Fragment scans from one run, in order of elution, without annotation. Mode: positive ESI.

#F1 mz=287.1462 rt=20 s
59.0583 20
113.0532 69
127.9276 28
144.9509 37
154.9240 61
172.9328 36
181.0269 22
184.1602 22
198.9456 30
213.0893 36
214.9388 53
241.0851 100
252.1865 21
269.0826 53

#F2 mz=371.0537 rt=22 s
59.0626 18
89.0611 7
116.9690 57
129.0515 11
195.0361 77
268.2599 36
294.9991 10
301.1369 15
311.0072 9
311.1700 7
329.0139 27
339.1246 6
355.0672 9
371.0561 100

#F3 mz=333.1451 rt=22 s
135.0021 28
212.0945 15
213.1021 13
215.1185 13
226.0751 13
227.1190 14
241.0969 35
255.1129 45
274.9630 16
283.1088 46
291.1328 10
301.1172 74
315.1273 24
333.1477 100

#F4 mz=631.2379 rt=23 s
244.9532 6
269.0955 5
299.1389 59
301.1158 5
302.9438 6
315.0993 11
450.9754 7
466.9429 12
512.1968 11
513.2128 30
548.9403 7
571.2109 7
613.2186 11
631.2385 100

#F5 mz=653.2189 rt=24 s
300.9427 6
324.1093 6
376.9255 4
390.9738 6
406.9357 7
428.9279 4
489.0684 5
491.2001 15
510.9309 6
535.1981 45
553.2120 13
571.0282 6
592.9129 6
653.2146 100

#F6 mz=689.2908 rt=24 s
262.9811 12
278.8989 9
278.9547 19
314.9718 14
344.9778 11
360.9571 100
442.9686 15
464.9931 13
524.9645 82
606.9575 9
606.9813 17
607.1534 21
629.1262 15
629.1516 29

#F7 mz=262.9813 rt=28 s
78.9371 3
82.9978 5
94.9345 8
101.0111 10
104.9923 62
128.0655 3
136.9780 37
164.9176 5
180.8932 9
180.9664 20
190.0828 8
203.0780 11
245.1105 4
262.9816 100

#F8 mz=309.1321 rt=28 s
59.0615 2
116.9705 2
128.9519 1
144.9270 6
150.9698 1
160.0361 2
169.0979 2
195.0355 5
196.0296 2
249.1106 5
291.1874 2
309.1301 100

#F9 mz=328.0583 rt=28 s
59.0623 15
85.0292 16
133.0818 11
209.1204 84
237.1111 53
255.1227 26
257.1967 13
265.2102 11
275.2001 8
275.2100 8
286.2156 8
293.2037 20
293.2191 28
311.1868 100

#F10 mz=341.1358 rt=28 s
91.0506 1
121.0614 3
152.0667 4
153.0684 2
156.0715 3
176.8733 3
236.9412 3
243.0819 2
259.0628 8
259.1295 5
280.9555 2
296.9524 4
324.1413 5
341.1382 100

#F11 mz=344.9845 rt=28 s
104.9928 25
136.9378 17
136.9751 14
180.9651 14
217.0109 12
242.0159 19
257.0391 27
262.9852 100
263.0183 15
300.9776 32
301.0250 22
328.0767 72
330.1812 15
344.9882 55

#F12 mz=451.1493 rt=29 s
155.0690 11
156.0745 9
195.1414 3
217.1086 6
331.1256 10
387.1881 9
390.1893 4
390.9735 5
395.0978 6
416.2985 4
416.3143 6
433.1341 5
434.2078 94
451.1484 100

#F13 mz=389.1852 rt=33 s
105.0716 22
106.0735 13
107.0797 5
116.9672 21
121.0662 4
134.9782 3
195.0358 100
329.0063 2
329.2129 4
353.2891 2
371.0527 23
389.1869 52

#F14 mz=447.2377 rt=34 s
59.0632 37
60.0650 7
105.0727 1
195.0332 2
253.0942 2
411.2949 1
429.3493 1
430.1933 6
447.2395 100

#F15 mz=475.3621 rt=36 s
100.1131 8
293.1841 2
302.1867 2
376.2592 83
475.3638 100

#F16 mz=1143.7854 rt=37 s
376.2592 51
393.2856 100
751.5085 30
768.5343 79
1143.7834 19

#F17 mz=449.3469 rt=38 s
59.0654 2
74.0984 19
158.9037 2
302.1976 5
335.1958 3
376.2624 53
393.0881 2
414.3158 3
431.2446 5
431.2625 1
431.2801 1
432.2121 3
432.3198 2
449.3489 100

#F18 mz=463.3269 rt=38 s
88.0774 11
209.1255 2
275.1744 2
292.2056 2
302.1863 3
358.2586 2
376.2594 96
463.3264 100

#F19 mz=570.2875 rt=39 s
116.9681 11
134.9791 2
195.0368 100
376.2604 3
570.2834 100

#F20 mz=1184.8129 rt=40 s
434.3124 100
809.5602 33
1184.8058 13

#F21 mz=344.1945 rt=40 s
59.0637 91
85.0304 19
143.0486 7
201.0546 31
240.2357 9
241.2354 20
250.9975 9
285.2136 8
286.1446 86
327.0112 10
327.0805 87
327.2050 14
328.1743 9
344.1980 100

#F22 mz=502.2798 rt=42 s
88.0773 19
119.0867 10
135.0806 2
217.0201 2
281.1400 1
413.3433 1
415.2101 18
431.3358 1
431.3507 3
449.3527 4
467.3474 1
485.3034 2
485.3804 3
502.2780 100

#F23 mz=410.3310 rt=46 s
147.1191 4
149.0233 28
215.1795 5
221.1587 4
247.1697 5
279.1619 5
309.2024 5
339.2675 11
357.2776 100
375.2890 12
393.2218 8
393.2553 18
393.3087 8
410.3285 41

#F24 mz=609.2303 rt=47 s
59.0640 3
116.9680 4
152.9884 4
195.0354 100
225.1193 4
415.2054 3
415.2219 5
415.3132 6
489.1879 6
548.8312 5
549.2479 4
556.4373 4
591.3680 5
609.2382 49

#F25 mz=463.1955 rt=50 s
59.0626 27
88.0757 9
313.2110 8
325.9915 8
376.2607 100
377.2546 10
399.3219 22
409.3077 11
417.3370 7
427.3291 26
445.3110 8
445.3310 33
446.1171 18
463.2019 97

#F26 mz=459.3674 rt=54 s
263.2357 26
281.2472 89
299.2526 32
338.9692 25
354.9115 22
378.3465 50
388.3285 90
398.9731 27
399.2000 45
406.3370 100
423.3363 32
424.3474 50
441.2340 35
442.3552 54

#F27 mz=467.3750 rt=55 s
291.2393 10
337.0186 12
385.3472 9
389.3451 25
393.0838 16
394.0861 26
395.3317 13
403.3537 35
413.3388 66
414.3124 14
431.3507 100
432.3217 16
449.3601 68
450.1521 27

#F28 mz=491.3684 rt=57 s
59.0637 17
195.0370 8
239.1779 5
377.2722 8
413.3393 6
427.3333 8
431.2408 5
455.3483 11
456.2965 6
456.3116 6
473.3355 15
473.3511 16
473.3727 14
491.3686 100

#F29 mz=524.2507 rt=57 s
331.1309 14
339.0372 3
377.0881 7
387.1906 6
395.1004 19
433.1524 9
450.1561 3
451.1635 100
507.2283 8
524.2524 11

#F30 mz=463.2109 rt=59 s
59.0624 27
195.0326 1
376.2568 4
399.3119 1
403.2047 1
404.1497 2
407.1678 1
418.3054 2
421.2130 2
427.3236 3
430.0764 2
445.3248 2
445.3484 3
463.2119 100

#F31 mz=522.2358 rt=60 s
260.9913 7
337.0234 12
393.0853 42
449.1471 100
466.1746 2
505.2155 8
522.2394 12

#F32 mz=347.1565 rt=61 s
59.0647 10
59.0834 2
91.0555 28
116.9686 1
181.0987 4
181.1040 7
195.0441 2
198.1200 10
198.1346 8
237.0903 3
329.2778 2
347.1548 100

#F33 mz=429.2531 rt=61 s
59.0635 100
195.0342 50
268.2606 23
268.2669 11
371.3206 20
371.3359 20
383.3296 40
411.3315 21

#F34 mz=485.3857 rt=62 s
281.2486 9
372.3380 8
380.2536 6
386.3431 7
389.3406 6
390.3448 11
404.3586 55
406.3645 6
413.3304 7
414.3431 41
432.3527 100
450.3627 69
467.3755 8
468.3770 88

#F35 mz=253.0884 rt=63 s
59.0633 37
88.9378 4
114.9552 3
116.9684 71
134.9796 9
152.9894 4
195.0363 100
253.0892 10

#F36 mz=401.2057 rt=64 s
59.0625 100
141.0472 3
161.1303 3
214.9537 4
240.1307 3
256.9595 2
289.0738 18
296.9625 4
301.1764 3
340.9545 5
341.0948 9
366.2937 6
383.3179 10
384.2482 4

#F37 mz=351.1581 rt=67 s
59.0638 4
133.0269 10
193.0656 45
195.0421 7
203.0886 10
215.0784 11
221.0906 14
231.0884 14
232.9853 14
233.0594 17
249.0889 7
259.0760 14
277.0850 100
351.1530 16

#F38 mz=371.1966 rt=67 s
59.0628 100
116.9689 25
129.0538 11
175.0160 8
195.0350 79
262.0940 7
268.2633 84
293.0091 10
311.0009 20
311.1898 11
315.1371 18
329.0063 13
353.0346 10
371.1955 87

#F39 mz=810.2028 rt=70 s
557.1534 2
616.1749 100
810.2040 79

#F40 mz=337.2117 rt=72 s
59.0632 100
201.0455 3
216.9497 3
277.0284 4
279.0932 17
337.2094 28

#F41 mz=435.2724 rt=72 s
59.0631 3
71.0865 2
165.0226 3
193.0125 86
211.0202 5
256.9510 3
305.1383 100
314.9848 10
321.1454 3
323.1484 13
389.3530 3
417.3407 11
418.3405 2
435.2751 15

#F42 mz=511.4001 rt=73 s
274.2730 18
304.8568 19
390.9713 91
415.3565 10
439.3574 12
440.3638 53
457.3718 45
458.3766 30
475.3777 27
476.3855 100
493.3823 39
493.4014 13
494.3914 90
511.4064 71

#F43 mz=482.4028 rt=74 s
133.0863 19
184.0730 75
279.2298 8
283.1739 74
390.2295 8
401.3429 25
411.3239 20
419.3472 10
429.3319 46
447.3420 47
464.2966 13
465.3558 43
465.3766 25
482.4033 100

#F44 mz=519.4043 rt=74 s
104.1081 12
133.0877 10
184.0718 57
185.0776 12
323.2722 18
325.2315 11
393.0724 17
422.3432 9
439.3787 9
459.2333 15
483.3738 23
501.3107 17
501.3878 45
519.3973 100

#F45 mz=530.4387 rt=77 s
135.1186 7
165.1277 6
179.1395 6
197.1518 8
233.1701 9
245.2204 14
263.2328 29
281.2455 100
299.2593 40
317.2680 73
459.3851 6
495.3940 15
513.3707 6
513.4306 9

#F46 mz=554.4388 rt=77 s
213.1609 5
221.1532 6
277.2161 4
279.2220 5
347.2907 7
389.3389 13
391.2814 6
391.3553 9
409.2941 6
465.3661 14
501.3910 48
519.4007 100
537.4083 65
554.4374 23

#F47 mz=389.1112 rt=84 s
116.9694 23
134.9787 3
195.0365 100
207.0332 4
223.0643 6
281.0483 6
371.0547 21

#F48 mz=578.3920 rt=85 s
104.1073 3
184.0727 11
451.1632 6
502.3278 5
520.3375 100
561.2738 4
578.3916 10

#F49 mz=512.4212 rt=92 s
89.0623 12
133.0862 13
177.1118 11
263.2401 7
318.1902 8
327.2015 50
423.3474 13
431.3826 11
441.3703 30
459.3503 7
459.3822 28
477.3927 41
495.3960 55
512.4164 100

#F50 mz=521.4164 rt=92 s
86.0989 4
104.1072 19
105.1103 6
125.0006 8
184.0734 100
185.0760 24
195.0338 7
232.9812 10
338.2748 4
461.1873 20
503.3296 42
503.4010 18
519.6693 5
521.4133 60

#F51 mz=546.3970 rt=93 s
86.0973 3
89.0601 3
104.1073 15
125.0000 4
133.0858 6
165.0909 3
177.1120 4
184.0735 100
247.2055 6
291.2319 10
335.2575 4
403.2325 12
528.3447 25
529.3694 57

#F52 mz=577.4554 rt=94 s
59.0620 16
195.0370 5
456.1952 6
497.4215 11
514.3581 5
517.2261 9
517.3558 24
535.3542 9
541.4556 8
559.3657 26
559.3922 5
559.4734 20
560.3935 7
577.4637 100

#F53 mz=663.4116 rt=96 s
116.9701 5
195.0359 100
217.0197 13
439.2008 6
469.3242 51
518.3162 5
543.1210 5
600.3508 7
603.2885 11
603.3799 13
607.3911 8
617.2947 7
631.4551 15
645.3978 5

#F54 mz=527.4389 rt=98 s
59.0632 18
71.0883 1
89.0633 1
133.0871 2
327.1999 3
328.2056 7
386.2706 1
420.1998 1
469.3282 3
478.3172 1
510.3777 2
510.4027 8
510.4470 1
527.4390 100

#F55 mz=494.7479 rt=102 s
59.0665 5
117.0148 8
184.0683 9
229.0078 36
300.2910 28
375.1870 3
379.0941 7
435.1676 100
436.1722 14
477.2085 50

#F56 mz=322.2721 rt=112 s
67.0557 9
93.0714 7
104.9942 23
135.0775 4
207.1811 11
269.2338 13
287.2314 58
305.2461 100

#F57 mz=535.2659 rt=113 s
59.0634 22
116.9679 2
184.0742 3
195.0420 2
255.1705 1
319.2010 3
414.9369 4
435.1690 6
475.2006 2
475.3013 3
477.1840 2
518.2698 4
518.3835 8
535.2662 100

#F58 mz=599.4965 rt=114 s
59.0626 9
319.1947 100
337.2054 8
599.4957 85

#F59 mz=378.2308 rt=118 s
279.0965 4
319.1934 100
320.1891 4
320.2041 5
337.2011 10
378.2304 21

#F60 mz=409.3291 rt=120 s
57.0730 6
71.0877 6
151.0753 12
165.0904 14
177.0913 15
179.1077 7
191.1080 7
215.1425 6
251.1635 6
265.1786 7
293.2109 7
321.2447 7
373.3060 8
409.3285 100

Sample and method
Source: Homo sapiens
Study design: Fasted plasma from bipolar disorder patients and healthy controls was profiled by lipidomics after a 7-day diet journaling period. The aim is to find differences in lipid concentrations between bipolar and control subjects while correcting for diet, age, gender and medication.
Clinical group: bipolar disorder (type I)
Method: positive mode QTOF
Material: fasted plasma
Title: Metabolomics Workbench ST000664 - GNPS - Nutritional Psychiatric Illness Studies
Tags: Metabolomics Workbench, ST000664, MS analysis
Accession: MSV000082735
